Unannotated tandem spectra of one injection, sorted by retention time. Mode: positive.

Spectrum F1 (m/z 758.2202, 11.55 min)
299.0615:100 359.0282:40 91.0578:35 167.0554:33 239.0947:26 225.0427:22 149.0448:20 281.0508:15 344.9760:15 355.0699:13 415.0367:12 221.0841:11 429.0887:10 285.0097:8

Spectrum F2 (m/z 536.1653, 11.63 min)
299.0616:100 167.0554:26 149.0449:19 281.0508:15 344.9763:15 415.0367:12 91.0579:12 239.0947:8 359.0283:8 283.0302:7 225.0427:5 223.0635:4 221.0844:3 503.1071:3

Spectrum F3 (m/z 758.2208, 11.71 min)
299.0615:100 359.0282:38 91.0579:33 167.0553:31 239.0947:25 149.0448:22 225.0427:20 344.9761:16 281.0507:16 415.0364:13 221.0842:13 355.0698:12 429.0882:11 285.0095:10

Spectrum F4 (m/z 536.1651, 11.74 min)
299.0615:100 167.0554:27 149.0449:18 281.0506:16 344.9762:14 415.0371:14 91.0579:11 359.0283:10 283.0300:8 239.0943:7 225.0420:5 223.0637:4

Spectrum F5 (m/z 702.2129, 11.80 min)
355.0696:100 285.0093:73 299.0614:71 359.0280:69 91.0578:65 223.0634:45 225.0427:37 429.0883:29 167.0553:24 371.1007:24 268.9780:18 149.0448:18 281.0507:11 341.0172:9

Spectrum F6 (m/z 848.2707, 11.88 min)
355.0696:100 359.0281:68 285.0094:64 299.0614:57 91.0579:55 429.0880:23 371.1008:22 167.0553:18 225.0428:17 373.0807:15 268.9791:15 149.0448:14 223.0633:12 281.0487:11

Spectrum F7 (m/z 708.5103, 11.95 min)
495.2655:100 439.2029:60 551.3283:54 607.3911:53 663.4532:40 383.1406:34 496.2694:17 497.2725:17 327.0771:14 609.3973:14 553.3341:11 665.4592:9 440.2065:9 441.2081:8

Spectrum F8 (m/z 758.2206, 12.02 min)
299.0614:100 359.0281:39 91.0578:35 167.0553:33 239.0947:24 149.0448:24 225.0428:20 344.9761:16 281.0507:16 355.0695:14 415.0362:13 221.0842:12 429.0885:11 285.0094:10

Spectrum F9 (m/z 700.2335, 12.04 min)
355.0698:100 299.0615:72 91.0579:67 285.0095:61 359.0282:51 223.0635:26 371.1009:26 225.0428:25 429.0889:18 167.0554:16 268.9780:16 373.0804:14 281.0508:10 303.0205:10

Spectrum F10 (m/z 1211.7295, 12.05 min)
549.2855:100 548.2742:16 547.2698:10 521.2892:5 435.2531:4

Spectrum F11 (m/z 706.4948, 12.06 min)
495.2656:100 439.2030:57 551.3284:53 607.3909:53 383.1405:30 663.4532:30 327.0777:15 91.0579:9 357.0682:7 361.0267:5 287.0064:4 301.0587:4

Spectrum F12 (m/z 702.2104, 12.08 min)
355.0698:100 91.0578:81 299.0613:70 359.0281:68 285.0093:64 223.0635:43 225.0426:37 429.0885:28 167.0554:25 371.1010:24 268.9779:17 357.0684:17 149.0448:15 303.0201:12

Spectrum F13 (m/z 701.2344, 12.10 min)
91.0579:100 356.0704:97 355.0698:87 299.0616:81 285.0095:62 300.0620:49 359.0284:48 360.0290:43 286.0099:38 223.0635:33 225.0429:30 372.1021:26 371.1014:23 430.0901:21

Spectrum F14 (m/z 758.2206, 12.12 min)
299.0615:100 359.0282:35 91.0579:33 167.0554:29 239.0948:26 149.0448:22 225.0428:20 281.0506:16 344.9761:15 355.0696:13 415.0365:13 221.0843:11 429.0882:11 285.0095:10

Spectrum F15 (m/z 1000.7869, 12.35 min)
495.2657:100 551.3285:56 607.3910:55 439.2031:54 383.1403:33 663.4539:31 327.0773:14

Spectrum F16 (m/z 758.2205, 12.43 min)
299.0615:100 359.0282:38 167.0554:31 91.0579:31 239.0948:24 149.0448:22 225.0427:20 344.9756:14 355.0695:13 415.0356:12 281.0511:11 221.0845:10 429.0894:10 285.0091:9

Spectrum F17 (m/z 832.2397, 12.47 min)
355.0699:100 299.0616:95 239.0949:54 91.0579:53 285.0094:41 167.0554:34 359.0284:27 225.0430:23 221.0847:21 149.0445:18 344.9765:15 373.0804:15 415.0368:14 268.9782:13

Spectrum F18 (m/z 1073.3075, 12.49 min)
91.0579:100 355.0698:98 299.0614:84 359.0285:70 285.0094:69 356.0700:54 360.0288:39 225.0426:31 167.0555:29 300.0623:27 149.0448:26 429.0881:25 286.0100:21 268.9787:20

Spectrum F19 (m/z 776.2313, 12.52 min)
355.0697:100 299.0614:89 91.0578:67 285.0094:65 359.0281:63 223.0634:33 225.0427:31 371.1009:26 167.0553:24 429.0886:23 149.0448:18 268.9781:17 281.0507:14 373.0800:11

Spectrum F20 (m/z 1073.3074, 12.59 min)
91.0579:100 355.0699:98 299.0616:87 285.0096:76 359.0280:69 356.0706:64 360.0286:40 300.0620:35 167.0553:31 225.0421:25 286.0094:24 429.0891:20 430.0893:17 371.1021:17

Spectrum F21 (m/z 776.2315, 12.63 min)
355.0697:100 299.0615:91 91.0578:71 285.0094:65 359.0280:62 223.0634:33 225.0427:31 371.1009:26 167.0553:25 429.0885:24 149.0448:19 268.9782:17 281.0506:16 373.0800:12

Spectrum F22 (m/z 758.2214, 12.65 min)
299.0617:100 359.0280:39 91.0579:31 167.0555:30 239.0946:23 149.0449:22 225.0430:21 344.9764:17 415.0366:15 355.0705:15 281.0503:14 221.0842:12 429.0896:11 285.0103:10

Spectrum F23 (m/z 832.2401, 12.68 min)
355.0697:100 299.0616:92 91.0579:58 239.0948:55 285.0094:47 221.0847:30 167.0553:30 225.0425:28 359.0282:27 149.0445:19 344.9764:17 281.0508:15 418.9962:11 268.9786:10

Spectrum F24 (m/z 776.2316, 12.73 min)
355.0697:100 299.0615:87 91.0578:68 285.0094:62 359.0282:59 223.0635:32 225.0427:29 371.1007:26 167.0553:24 429.0885:22 149.0448:18 268.9781:16 281.0506:14 373.0799:12

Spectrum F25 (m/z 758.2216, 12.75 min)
299.0615:100 359.0284:37 91.0579:34 167.0554:34 239.0947:27 149.0448:23 225.0428:19 281.0501:15 344.9758:14 415.0373:13 429.0890:10 221.0842:10 355.0683:10 285.0095:9

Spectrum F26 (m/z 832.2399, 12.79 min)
355.0698:100 299.0614:85 239.0947:53 91.0579:51 285.0096:36 167.0553:35 359.0280:26 225.0429:22 149.0448:18 221.0840:17 373.0810:16 344.9757:13 415.0364:11 281.0509:10

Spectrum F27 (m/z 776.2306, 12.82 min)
355.0699:100 299.0617:93 91.0579:70 285.0095:70 359.0284:59 223.0636:32 225.0430:30 429.0895:28 371.1008:25 167.0553:24 268.9780:17 149.0446:17 281.0515:13 373.0850:10

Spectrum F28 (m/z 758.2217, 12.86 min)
299.0616:100 359.0283:40 167.0554:33 91.0579:31 239.0945:24 149.0449:22 225.0429:20 344.9763:16 281.0506:15 355.0695:14 415.0368:12 221.0845:11 429.0898:10 285.0096:10

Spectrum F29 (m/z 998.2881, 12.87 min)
355.0698:100 299.0616:79 359.0282:70 91.0579:67 285.0095:64 429.0885:28 225.0428:23 371.1012:23 167.0554:20 268.9781:19 149.0449:16 223.0636:14 373.0795:13 281.0502:12

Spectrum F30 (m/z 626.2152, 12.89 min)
355.0698:100 299.0613:69 285.0095:63 91.0579:57 223.0636:44 359.0281:39 225.0430:36 371.1005:23 268.9783:14 373.0797:13 429.0881:12 167.0551:11 281.0507:10 303.0206:10

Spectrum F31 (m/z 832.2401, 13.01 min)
355.0700:100 299.0616:84 91.0579:54 239.0949:52 285.0094:36 167.0556:32 359.0284:28 225.0427:24 221.0844:23 149.0451:20 344.9767:15 281.0513:14 373.0807:13 415.0356:11

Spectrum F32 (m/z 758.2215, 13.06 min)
299.0619:100 359.0290:35 239.0954:24 91.0578:20 167.0556:19 355.0695:18 281.0514:17 184.0731:16 149.0449:15 429.0883:14 415.0367:13 503.1061:12 225.0423:10 221.0844:7

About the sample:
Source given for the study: environmental samples
Instrument: Q Exactive
Study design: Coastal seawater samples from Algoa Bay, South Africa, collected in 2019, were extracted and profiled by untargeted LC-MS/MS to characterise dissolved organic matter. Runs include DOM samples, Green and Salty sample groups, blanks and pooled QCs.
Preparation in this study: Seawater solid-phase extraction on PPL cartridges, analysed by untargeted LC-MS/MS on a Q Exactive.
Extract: PPL solid-phase extraction
Material: coastal sea water DOM
Study: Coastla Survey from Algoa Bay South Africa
